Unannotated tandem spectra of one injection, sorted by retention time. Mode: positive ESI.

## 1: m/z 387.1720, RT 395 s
207.0507 197
233.0697 129
280.1128 136
294.1069 124
333.1350 288
344.8818 141
351.1495 599
369.1614 999
384.3048 123
387.1729 669

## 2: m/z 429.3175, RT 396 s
197.0440 39
199.1691 42
213.1760 42
254.1650 48
266.1676 54
269.2788 38
309.1117 53
382.7809 45
389.2130 42
429.3198 999

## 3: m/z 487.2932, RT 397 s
168.0671 768
207.0444 425
215.1258 675
235.1339 490
239.1559 592
313.2738 731
365.1622 999
469.2404 342

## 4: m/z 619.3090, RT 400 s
185.1960 8
309.1851 7
319.2067 9
429.3106 12
499.3545 25
500.3623 11
539.3512 14
540.3588 7
541.3309 9
619.3101 999

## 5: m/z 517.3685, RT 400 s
184.0712 113
246.0950 48
310.8588 46
368.0575 45
454.2419 53
459.2539 59
460.2675 58
481.2731 68
500.3322 51
517.3685 999

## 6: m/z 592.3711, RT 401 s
177.1108 551
213.2162 385
221.1405 677
239.1504 462
257.2516 517
283.1692 515
327.1978 490
495.3951 781
496.3927 362
517.3714 999

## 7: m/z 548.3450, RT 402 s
177.1153 460
195.1210 313
213.2200 296
257.2479 585
276.0012 250
283.1742 999
354.1588 258
440.2421 248
473.3372 336
545.3033 225

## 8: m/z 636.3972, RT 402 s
177.1148 391
195.1242 166
213.2195 389
257.2465 782
301.2713 322
371.2271 933
539.4039 318
539.4449 145
540.4174 395
561.3950 999

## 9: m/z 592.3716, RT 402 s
221.1399 154
239.1475 276
257.2445 297
283.1707 155
301.2770 269
327.1995 999
451.3587 217
495.3890 260
496.4053 208
517.3714 536

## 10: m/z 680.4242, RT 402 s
177.1123 471
213.2232 311
257.2454 687
301.2716 524
311.2525 999
353.1677 509
371.2288 305
415.2554 581
583.4402 750
605.4215 592

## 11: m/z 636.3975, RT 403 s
177.1116 610
221.1390 372
239.1480 277
257.2462 887
258.2511 367
283.1737 343
301.2714 357
371.2272 632
539.4134 773
561.3938 999

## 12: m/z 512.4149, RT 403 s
185.0722 97
196.0872 153
206.9905 94
212.1100 104
247.0195 112
339.2931 96
346.0872 81
429.3206 999
430.3186 542
431.3213 136

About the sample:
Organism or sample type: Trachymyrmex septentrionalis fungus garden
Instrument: maXis
Sample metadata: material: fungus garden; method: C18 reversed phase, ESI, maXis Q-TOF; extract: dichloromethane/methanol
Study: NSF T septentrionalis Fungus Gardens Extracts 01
